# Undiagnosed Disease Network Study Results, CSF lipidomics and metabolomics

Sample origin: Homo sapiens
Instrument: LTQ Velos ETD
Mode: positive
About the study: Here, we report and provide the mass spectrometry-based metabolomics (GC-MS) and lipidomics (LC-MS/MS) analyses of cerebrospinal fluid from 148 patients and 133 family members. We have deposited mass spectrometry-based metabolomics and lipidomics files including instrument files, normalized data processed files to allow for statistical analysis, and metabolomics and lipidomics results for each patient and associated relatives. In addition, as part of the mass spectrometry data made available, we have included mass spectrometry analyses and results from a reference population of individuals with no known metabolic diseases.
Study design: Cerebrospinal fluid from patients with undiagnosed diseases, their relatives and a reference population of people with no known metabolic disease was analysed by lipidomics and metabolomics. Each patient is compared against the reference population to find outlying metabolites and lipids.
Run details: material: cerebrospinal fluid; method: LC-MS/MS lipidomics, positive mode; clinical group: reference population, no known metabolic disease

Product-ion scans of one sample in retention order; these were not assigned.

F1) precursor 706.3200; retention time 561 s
strong (>30%): 91.9694 94.9048 130.0559 184.0737 191.9119 223.1871 233.9821 292.9635 400.9337 591.2368

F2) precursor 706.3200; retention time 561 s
strong (>30%): 689.4545
medium (5-30%): 184.0672 383.1907 576.6373 577.4328 580.1387 633.3447 646.1010 647.3967 648.3344 662.5204 663.7654 667.4550 670.1426 671.3833 687.5999 688.6027 697.5649
weak (<5%): 381.2743 501.5019 618.4045 650.5866

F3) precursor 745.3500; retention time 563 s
strong (>30%): 727.5455 728.6420
medium (5-30%): 265.1031 615.2923 660.4947 665.7496 685.5422 687.2897 699.5767 702.8287 706.7709 710.6456
weak (<5%): 427.2794 595.1769 651.5610 655.4467 670.5384 671.5270 692.7917 700.4230 702.1091 709.9958

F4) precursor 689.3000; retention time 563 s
strong (>30%): 389.1479 577.1727 633.2361
medium (5-30%): 198.9929 200.9897 331.0875 332.0908 333.0847 387.1504 388.1540 521.1094 576.1784 632.2409 689.2993
weak (<5%): 239.0482 520.1147 575.1721

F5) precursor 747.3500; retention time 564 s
strong (>30%): 687.5313 689.4861 729.4513 730.5287 739.2672
medium (5-30%): 265.2065 519.1134 547.5208 555.3442 575.4025 612.9147 617.4062 625.9185 662.3563 665.2319 669.5521 673.4599 686.6492 688.6176 703.2038 704.4028 716.8805

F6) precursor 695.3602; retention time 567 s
strong (>30%): 184.0741 637.3073
medium (5-30%): 185.0779 457.1946

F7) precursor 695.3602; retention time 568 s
strong (>30%): 184.0341
medium (5-30%): 185.0638 365.1250 596.8511 607.3892 610.0598 621.4236 635.3008 637.3770 639.3461 651.1597 657.1893 676.7565 677.3896 678.4260
weak (<5%): 457.2462 467.3146 565.2875 613.1098 627.1606 659.2958 660.2684

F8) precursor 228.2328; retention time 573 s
strong (>30%): 175.1822 193.1858 211.1451
medium (5-30%): 151.1672 169.2177 170.1663 210.1588
weak (<5%): 182.1876

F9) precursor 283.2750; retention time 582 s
strong (>30%): 240.2698 283.2776
medium (5-30%): 97.1015 248.2467 266.2493
weak (<5%): 95.0858 109.1015 111.1173 247.2434 265.2536

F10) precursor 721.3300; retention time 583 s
strong (>30%): 419.1770 420.1801 421.1743
medium (5-30%): 241.0637 245.0950 721.3229
weak (<5%): 189.0320 365.1111

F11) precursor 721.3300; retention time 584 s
strong (>30%): 420.2017 421.1753
medium (5-30%): 419.2117 664.3403 665.3045

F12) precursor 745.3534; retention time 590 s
strong (>30%): 387.1501 575.1727 631.2382 687.3019
medium (5-30%): 95.0261 175.1090 190.2036 192.8471 292.7124 560.2849 663.7758

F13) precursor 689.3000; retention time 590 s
strong (>30%): 389.1486 577.1736 633.2369
medium (5-30%): 198.9934 200.9902 333.0853 387.1513 388.1546 521.1108 576.1795 632.2425 689.3007
weak (<5%): 331.0880 332.0913 575.1764

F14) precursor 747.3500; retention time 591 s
strong (>30%): 687.4312 688.3528 689.3796
weak (<5%): 729.7118

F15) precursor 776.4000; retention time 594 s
strong (>30%): 689.3175
medium (5-30%): 687.4598 688.3550
weak (<5%): 568.6862

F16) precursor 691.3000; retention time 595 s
strong (>30%): 389.1478 390.1512 578.1760 579.1790 634.2392 635.2415
medium (5-30%): 200.9899 201.9935 333.0847 334.0883 391.1541 521.1091 522.1131 577.1727 633.2354 691.3057
weak (<5%): 335.0904 523.1158

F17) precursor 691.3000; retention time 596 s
strong (>30%): 634.4202
medium (5-30%): 633.6941 635.2273
weak (<5%): 578.2136

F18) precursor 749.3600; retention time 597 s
strong (>30%): 689.3551 690.3429
medium (5-30%): 688.6366 691.3353
weak (<5%): 740.2097

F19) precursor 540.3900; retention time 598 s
strong (>30%): 104.1072 184.0741 185.0777 540.3951
medium (5-30%): 105.1105 186.0784 522.3849

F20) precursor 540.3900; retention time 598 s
strong (>30%): 521.4757 522.4434
medium (5-30%): 184.0898 185.0816
weak (<5%): 186.0521 520.4619 523.4329

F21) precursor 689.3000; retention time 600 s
strong (>30%): 389.1479 577.1730 633.2363
medium (5-30%): 198.9931 200.9900 331.0876 333.0849 387.1506 388.1539 521.1096 576.1788 632.2414 689.2999
weak (<5%): 332.0907 520.1166 575.1752

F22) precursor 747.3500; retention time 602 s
strong (>30%): 688.4003 689.4066
medium (5-30%): 687.3403 729.6248
weak (<5%): 659.2504 662.2030 702.3505 728.7670 730.6979

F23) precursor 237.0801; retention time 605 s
strong (>30%): 219.1661
medium (5-30%): 123.0929 137.1569 177.1139 195.1485 201.1149 209.0893 219.9283
weak (<5%): 113.1354 125.1685 141.1285 151.1478 163.1473 167.1208 175.1722 181.0497

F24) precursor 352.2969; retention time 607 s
strong (>30%): 114.0648
weak (<5%): 141.1096

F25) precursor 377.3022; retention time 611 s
strong (>30%): 85.0557 92.0307 131.9963 359.3049
medium (5-30%): 86.0642 87.0061 101.0672 102.0416 116.0519 135.0370 317.1738 360.2362
weak (<5%): 113.1482 191.1586 195.1410 245.1945 289.2291

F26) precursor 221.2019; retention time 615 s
strong (>30%): 203.2051
medium (5-30%): 121.1406 133.1078 161.1752 162.1819 164.8825 175.2227 177.0469 179.2043 193.2376 204.1564
weak (<5%): 94.1230 111.1283 149.1278 163.1746 181.2255 185.2004 192.1323

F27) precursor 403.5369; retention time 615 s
strong (>30%): 103.0614 174.1496 269.2485
medium (5-30%): 90.1264 102.0551 104.0679 156.1388 175.1530 270.2519
weak (<5%): 384.3493 385.3521

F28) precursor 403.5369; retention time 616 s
strong (>30%): 103.0468
medium (5-30%): 175.1852 269.3132 270.2811 271.1744 329.2822 343.1067 374.9485 386.3082
weak (<5%): 122.1607 361.2599

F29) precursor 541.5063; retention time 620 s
strong (>30%): 412.3351 524.4307
medium (5-30%): 185.2189 481.2494 523.4866
weak (<5%): 453.2792 483.3825

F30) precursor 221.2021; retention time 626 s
strong (>30%): 203.1864
medium (5-30%): 111.1385 123.1521 133.0442 149.1639 161.1606 163.0052 165.0121 175.2252 177.1711 179.1885 189.1827 204.1666
weak (<5%): 99.0135 125.0618 127.1111 136.1040 138.9633 151.1525 164.1735 178.0000

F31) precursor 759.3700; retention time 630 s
strong (>30%): 701.3495
medium (5-30%): 683.6885 741.4677
weak (<5%): 665.7014 698.6942 703.3372

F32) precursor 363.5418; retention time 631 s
strong (>30%): 90.1266 123.0802 123.1177 183.0034 295.8301

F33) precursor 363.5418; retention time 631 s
strong (>30%): 149.1396 195.0570 247.0959 275.0627 301.2654 303.2018 305.2303 307.1145 327.2996 347.2755
medium (5-30%): 177.1695 191.1989 193.1475 203.2499 205.1520 221.2663 265.1813 278.9993 281.0837 300.3569 317.2601 319.1413

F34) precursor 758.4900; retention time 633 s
strong (>30%): 374.2083 407.2574 505.2338
medium (5-30%): 120.9666 121.9684 133.9638 161.0973 184.0742 190.1912 226.2247 254.2496 271.7280 281.0529 357.1447 362.1899 385.2758 420.2207 699.9193 722.3471 758.4787
weak (<5%): 103.8566

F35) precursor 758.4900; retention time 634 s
strong (>30%): 505.2460
medium (5-30%): 374.1542 504.2521 698.1927 699.0835 700.1282 701.1957 702.4824 723.4901 740.6902 741.7260
weak (<5%): 281.1027 355.1550 429.1777 439.2664 503.0208 672.9046 695.2712 696.5253 703.6389 705.5064 739.6357

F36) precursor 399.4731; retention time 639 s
strong (>30%): 115.0729
medium (5-30%): 146.0932 199.0742 213.0555 267.1202
weak (<5%): 143.0106 147.0966 181.0849 183.0636 195.1002

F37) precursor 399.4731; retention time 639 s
strong (>30%): 299.1445 381.2238
medium (5-30%): 115.0752 199.0365 255.2497 267.1749 311.2543 339.2729 341.3737 353.3291 363.1562 382.1444
weak (<5%): 181.1605 239.0623 269.2288 273.2942 281.1203 283.2255 325.2943 343.3482 355.2261 357.3144

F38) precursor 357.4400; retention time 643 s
strong (>30%): 357.4408
medium (5-30%): 356.4348
weak (<5%): 357.1484

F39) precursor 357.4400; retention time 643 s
strong (>30%): 283.1631 297.2555 339.2723
medium (5-30%): 123.0571 137.1526 209.1297 225.1385 269.1685 299.2425 311.3308 315.2693 321.2710 325.2628 338.6505 340.3926

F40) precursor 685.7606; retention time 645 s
strong (>30%): 366.2693 685.7612
weak (<5%): 367.2725

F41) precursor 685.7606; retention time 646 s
strong (>30%): 366.2830
medium (5-30%): 367.3378 653.7312 667.6075

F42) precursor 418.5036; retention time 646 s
strong (>30%): 376.4573
medium (5-30%): 357.4412 375.4508 377.4608

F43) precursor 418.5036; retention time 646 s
strong (>30%): 359.4354 376.4172
medium (5-30%): 357.6700 360.4284 377.4173 400.3490 401.2054
weak (<5%): 383.2545

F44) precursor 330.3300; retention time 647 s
strong (>30%): 312.3004 313.3109
medium (5-30%): 311.3246

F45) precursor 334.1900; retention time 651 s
strong (>30%): 317.2227
medium (5-30%): 97.1335 99.1143 101.1106 109.0982 111.0838 113.1173 115.0923 123.0702 131.1202 149.0652 157.1295 167.1704 169.1080 171.1170 204.2308 224.1858 257.1850 274.1533 275.1405 299.2199 316.3211

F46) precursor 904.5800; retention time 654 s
strong (>30%): 133.0864 177.1130
medium (5-30%): 90.0155 99.1151 106.9771 117.0914 149.0651 177.9009 184.0746 190.8554 199.2322 280.0861 298.3413 314.1445 404.8589 452.7615 465.2696 552.0388 676.9462 677.6599 789.7463

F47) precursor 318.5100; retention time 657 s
strong (>30%): 111.1389
medium (5-30%): 99.0896 105.1036 149.1381 207.2646 243.0158 271.2571 299.3514 301.2799
weak (<5%): 170.1493 266.2324 315.7577

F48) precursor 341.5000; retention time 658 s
strong (>30%): 209.0265 281.2570 323.1602
medium (5-30%): 123.0971 153.1233 171.0632 181.0736 183.1541 185.0583 193.1252 223.0960 235.2358 237.0949 243.1632 253.1557 271.1842 283.1762 285.1777 295.0806 299.1602 305.2397 324.2166

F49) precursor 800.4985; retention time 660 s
strong (>30%): 481.2427 482.3472 715.4953 742.5763 744.5289 782.7285
medium (5-30%): 468.1892 483.1356 503.3101 516.3373 582.3790 682.9967 723.6549 726.6193 739.9965 740.8759 743.5698 756.6585 762.4468 769.5701 771.5580 783.5831

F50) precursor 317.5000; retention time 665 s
strong (>30%): 95.1275
medium (5-30%): 94.1062 121.1559 128.1634 137.0128 205.0695 213.8014 229.1817 231.1809 267.2430 277.3351 289.2957 297.7145 299.2986

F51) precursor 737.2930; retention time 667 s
strong (>30%): 437.1161 681.2164

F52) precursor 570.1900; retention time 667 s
strong (>30%): 521.1851 553.4891
medium (5-30%): 283.1615 371.1565 373.0806 510.4356 520.5651 551.7100 552.5826
weak (<5%): 372.1018 484.9919 511.5957 512.3755 534.4367 535.2493 561.1772

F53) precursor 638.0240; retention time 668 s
strong (>30%): 581.2880 582.2964 629.2236
medium (5-30%): 553.0704 577.4748 578.4888 580.2930 619.5092 620.4294 630.0856
weak (<5%): 255.2225 311.3161 339.6746 409.2661 451.3351 502.9494 549.4018 579.4841 594.3264 621.2999 622.8555

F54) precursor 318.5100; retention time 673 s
strong (>30%): 271.3175 301.2126
medium (5-30%): 134.1784 216.1952 275.1921

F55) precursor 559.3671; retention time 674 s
strong (>30%): 541.2260 542.4036
medium (5-30%): 240.9762 325.3128 369.2000 371.2594 385.1245 413.3779 429.2654 447.2332 461.3733 471.2196 485.3098 496.3944 498.8150 500.5376 501.4441 503.3307 514.8866 517.3842 523.4149 527.4567

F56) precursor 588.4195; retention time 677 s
strong (>30%): 501.4157 503.1362 528.4965 530.2773 553.3333 569.5364 570.4136 571.4496
medium (5-30%): 504.0784 506.2527 510.7870 512.4451 525.3784 527.3598 529.3566 544.4328 545.1406 546.3647 550.0840 552.3095 560.8527 579.1746

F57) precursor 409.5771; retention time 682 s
strong (>30%): 109.1152
medium (5-30%): 108.0920 391.3367

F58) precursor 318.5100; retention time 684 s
strong (>30%): 175.1623 258.1465 300.2139 301.1991
medium (5-30%): 79.0927 124.1271 153.1938 203.2556 217.2250 233.0768 244.1475 283.2802 298.9648

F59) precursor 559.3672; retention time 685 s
strong (>30%): 503.2993
medium (5-30%): 499.2287 501.3074 541.4044 542.3879
weak (<5%): 485.4113 504.2243 550.5693

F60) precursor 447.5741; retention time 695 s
strong (>30%): 147.0994
medium (5-30%): 104.0709 128.0824 148.1030
weak (<5%): 105.0774

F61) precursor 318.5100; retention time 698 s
strong (>30%): 97.1347 157.2016 169.1938 255.1651 300.1992 301.1540
medium (5-30%): 108.1468 155.0718 166.1588 175.1885 176.0840 198.1201 213.1970 231.2909 245.2742 247.2728 258.3004 272.2983 283.2694

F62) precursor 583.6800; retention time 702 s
strong (>30%): 523.3379 525.4360 547.3076 565.3704
medium (5-30%): 219.2619 267.1947 425.3040 453.2468 455.2903 485.3935 495.3528 499.0531 507.3772 509.3112 520.2383 524.5214 526.2607 539.2932 539.9698 553.2987 557.8789 566.4156

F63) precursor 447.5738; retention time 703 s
strong (>30%): 147.0994
medium (5-30%): 104.0709 128.0824 148.1030
